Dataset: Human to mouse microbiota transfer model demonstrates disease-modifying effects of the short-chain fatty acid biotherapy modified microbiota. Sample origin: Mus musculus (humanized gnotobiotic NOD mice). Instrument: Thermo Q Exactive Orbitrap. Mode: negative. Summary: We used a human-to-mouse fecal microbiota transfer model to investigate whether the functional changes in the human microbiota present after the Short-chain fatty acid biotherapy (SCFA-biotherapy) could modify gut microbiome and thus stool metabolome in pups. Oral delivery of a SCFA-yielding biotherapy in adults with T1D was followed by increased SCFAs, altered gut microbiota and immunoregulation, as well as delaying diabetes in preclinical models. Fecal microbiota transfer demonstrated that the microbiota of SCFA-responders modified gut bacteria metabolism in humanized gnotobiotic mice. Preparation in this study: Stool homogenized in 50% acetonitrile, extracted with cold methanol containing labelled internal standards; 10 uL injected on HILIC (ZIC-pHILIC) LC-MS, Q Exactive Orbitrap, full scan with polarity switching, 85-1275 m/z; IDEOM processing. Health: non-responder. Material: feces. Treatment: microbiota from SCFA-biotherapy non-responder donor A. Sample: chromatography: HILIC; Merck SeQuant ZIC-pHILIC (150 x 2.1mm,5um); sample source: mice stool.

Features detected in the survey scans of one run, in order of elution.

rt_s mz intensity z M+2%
269 377.2907 1.7e6 - -
269 605.4058 1.6e6 - -
269 281.2999 1.6e6 - -
269 389.1652 1.3e6 - -
269 429.2040 1.7e6 - -
269 852.4804 1.4e6 - -
269 461.3267 1.2e6 - -
269 287.0564 1.1e6 - -
270 301.1442 3.2e6 - -
270 299.0562 2.8e6 - -
270 335.1850 1.6e6 - -
270 263.1421 1.6e6 - -
270 535.3141 1.5e6 - -
270 527.2666 1.5e6 - -
270 436.2827 1.4e6 - -
270 408.2082 1.4e6 - -
270 310.2838 1.2e6 - -
271 276.1198 1.3e6 - -
272 348.1928 2.8e6 - -
272 325.0927 1.4e6 - -
272 463.3410 1.2e6 - -
272 337.1788 1.0e6 - -
273 293.0668 2.7e6 - -
273 188.0962 1.8e6 - -
273 520.3303 1.8e6 - -
273 355.2851 1.5e6 - -
273 370.2310 1.4e6 - -
273 450.3304 1.3e6 - -
274 675.8053 1.8e6 - -
274 281.1513 1.7e6 - -
274 698.4087 1.6e6 - -
274 479.2972 1.6e6 - -
274 512.2689 1.5e6 - -
274 284.1135 1.4e6 - -
274 480.3082 1.3e6 - -
274 218.1120 1.1e6 - -
275 518.3195 2.6e6 - -
275 303.0898 1.6e6 - -
275 278.1814 1.5e6 - -
275 941.5085 1.4e6 - -
275 236.6229 1.3e6 - -
275 337.0933 1.2e6 - -
276 619.4214 1.6e6 - -
276 314.1118 1.5e6 - -
277 325.2021 2.6e6 - -
277 224.0928 2.2e6 - -
277 399.1950 2.1e6 - -
277 475.2571 1.8e6 - -
277 371.2446 1.5e6 - -
277 242.0903 1.5e6 - -
277 242.1761 1.3e6 - -
277 582.2834 1.0e6 - -
278 219.1754 1.9e6 - -
279 115.0763 2.4e6 - -
279 237.1244 2.0e6 - -
279 185.1183 1.8e6 - -
279 241.1452 1.9e6 - -
279 573.2727 1.7e6 - -
280 323.1623 3.1e6 - -
280 482.7276 2.7e6 2 -
280 450.2970 2.5e6 - -
280 245.6447 2.2e6 - -
280 522.2449 2.1e6 - -
280 388.6962 2.1e6 - -
280 583.2839 2.0e6 - -
280 201.1131 1.9e6 - -
280 285.1483 1.9e6 - -
280 215.1112 1.8e6 - -
280 293.1511 1.7e6 - -
280 169.0869 1.7e6 - -
280 431.2284 1.6e6 - -
280 271.1916 1.6e6 - -
280 285.2069 1.5e6 - -
280 435.1754 1.2e6 - -
281 183.1025 3.1e6 - -
281 417.2497 3.1e6 - -
281 381.1916 3.0e6 - -
281 355.2126 3.0e6 - -
281 384.2109 2.9e6 - -
281 489.2710 2.9e6 - -
281 340.2125 2.8e6 - -
281 213.1134 2.7e6 - -
281 389.1962 2.7e6 - -
281 445.2441 2.5e6 - -
281 233.1016 2.5e6 - -
281 553.3229 2.4e6 - -
281 204.1076 2.4e6 - -
281 195.1026 2.4e6 - -
281 299.1865 2.3e6 - -
281 199.1339 2.3e6 - -
281 255.1600 2.3e6 - -
281 199.1159 2.2e6 - -
281 349.1994 2.2e6 - -
281 419.1840 2.1e6 - -
281 371.2071 2.1e6 - -
281 191.1001 2.1e6 - -
281 392.2169 2.1e6 - -
281 163.1052 2.1e6 - -
281 164.1130 2.0e6 - -
281 220.0942 1.9e6 - -
